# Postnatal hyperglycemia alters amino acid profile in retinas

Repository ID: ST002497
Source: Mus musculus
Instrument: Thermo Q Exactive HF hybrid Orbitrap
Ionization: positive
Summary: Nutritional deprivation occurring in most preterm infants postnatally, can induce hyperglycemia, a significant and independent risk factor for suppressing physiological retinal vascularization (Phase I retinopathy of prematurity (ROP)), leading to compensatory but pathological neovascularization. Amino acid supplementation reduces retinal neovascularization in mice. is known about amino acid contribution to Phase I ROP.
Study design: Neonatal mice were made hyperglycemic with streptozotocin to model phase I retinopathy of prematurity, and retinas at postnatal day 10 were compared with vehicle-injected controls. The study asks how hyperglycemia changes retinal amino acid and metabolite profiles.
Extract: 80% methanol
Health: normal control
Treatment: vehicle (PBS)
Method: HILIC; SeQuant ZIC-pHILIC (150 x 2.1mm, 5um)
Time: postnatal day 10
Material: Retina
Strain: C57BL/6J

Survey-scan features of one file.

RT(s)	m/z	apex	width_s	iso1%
594	213.1229	1.0e5	19	-
594	596.2167	6.0e4	15	-
594	212.1502	3.8e4	14	-
594	139.1191	2.9e4	32	-
594	372.0834	2.2e4	11	-
594	178.1071	2.2e4	8	-
594	89.0352	2.2e4	17	-
597	194.0486	7.1e4	12	-
597	104.0516	3.9e4	8	-
597	101.0714	2.2e4	19	-
598	322.1063	2.2e5	14	9
598	160.1082	2.0e5	15	-
598	180.0864	5.2e4	21	-
598	212.0387	3.8e4	14	-
598	131.0815	3.5e4	21	-
598	291.1547	2.4e4	12	-
598	104.0897	2.1e4	15	-
600	147.0222	4.9e4	14	-
600	127.1231	2.2e4	19	-
601	275.1345	4.1e4	19	-
602	219.0973	1.9e5	14	-
602	140.9590	2.8e4	36	-
604	204.0976	6.4e4	19	-
604	104.0521	5.6e4	13	-
604	148.0344	3.1e4	15	-
604	163.0713	2.7e4	19	-
604	190.0821	2.2e4	18	-
605	248.1125	8.5e4	13	-
605	349.1173	7.8e4	29	-
605	145.0972	2.9e4	19	-
605	126.8955	2.7e4	15	-
606	357.2128	3.4e4	44	-
606	284.1964	2.9e4	52	-
606	206.0479	2.7e4	13	-
608	80.9485	2.6e5	21	-
608	82.9456	8.4e4	20	-
608	124.8975	3.0e4	15	-
608	121.9746	3.0e4	17	-
608	87.0923	2.1e4	30	-
609	384.1498	1.2e5	14	-
609	204.0864	5.4e4	26	-
609	401.1765	3.5e4	14	-
609	198.0104	2.6e4	14	-
611	274.0918	1.6e5	12	11
611	314.0843	1.6e5	14	12
611	212.0405	3.2e4	8	-
611	337.1601	2.5e4	12	-
612	230.1133	5.6e4	14	-
612	429.2078	3.4e4	14	-
612	176.0777	3.3e4	10	-
612	247.0786	2.4e4	17	-
612	309.1290	2.2e4	14	-
612	222.0970	2.2e4	17	-
613	100.0762	1.9e5	15	-
613	159.0512	1.4e5	11	-
613	168.0767	1.1e5	18	-
613	184.0732	8.5e4	14	-
613	292.1023	8.1e4	14	15
613	210.0606	4.8e4	50	-
613	380.1120	4.6e4	18	-
613	286.1143	3.5e4	24	-
613	240.9885	3.2e4	15	-
613	292.0353	3.0e4	24	-
613	225.0714	2.7e4	42	-
613	247.1286	2.2e4	19	-
613	262.9704	2.2e4	14	-
615	238.9915	1.1e5	14	-
615	260.9734	6.7e4	14	-
615	212.1509	4.5e4	22	-
615	265.0849	4.5e4	17	-
615	87.0447	4.0e4	15	-
615	203.1389	3.1e4	15	-
615	378.0806	2.8e4	11	-
616	102.0555	2.4e5	13	4
618	177.0876	2.2e4	36	-
619	185.1647	1.0e5	33	9
619	354.0769	2.7e4	13	-
619	192.0241	2.4e4	14	-
620	310.1128	1.4e5	14	11
620	312.1161	1.3e5	22	12
620	183.0862	1.2e5	17	-
620	332.0948	1.0e5	13	14
620	169.1334	4.5e4	30	-
620	334.0981	3.5e4	15	-
620	90.0399	3.4e4	13	-
620	170.0423	3.3e4	14	-
620	188.0664	3.0e4	13	-
620	383.0407	2.3e4	14	-
622	309.0415	3.9e4	14	-
622	193.0816	2.9e4	20	-
622	200.1127	2.5e4	15	-
622	129.0548	2.1e4	11	-
623	176.1280	1.2e5	14	10
623	224.9967	4.2e4	13	-
623	227.0498	2.8e4	12	-
623	666.1327	2.6e4	16	-
623	221.0419	2.4e4	14	-
625	233.1064	4.4e4	16	-
625	188.1028	2.6e4	21	-
625	137.9838	2.5e4	15	-
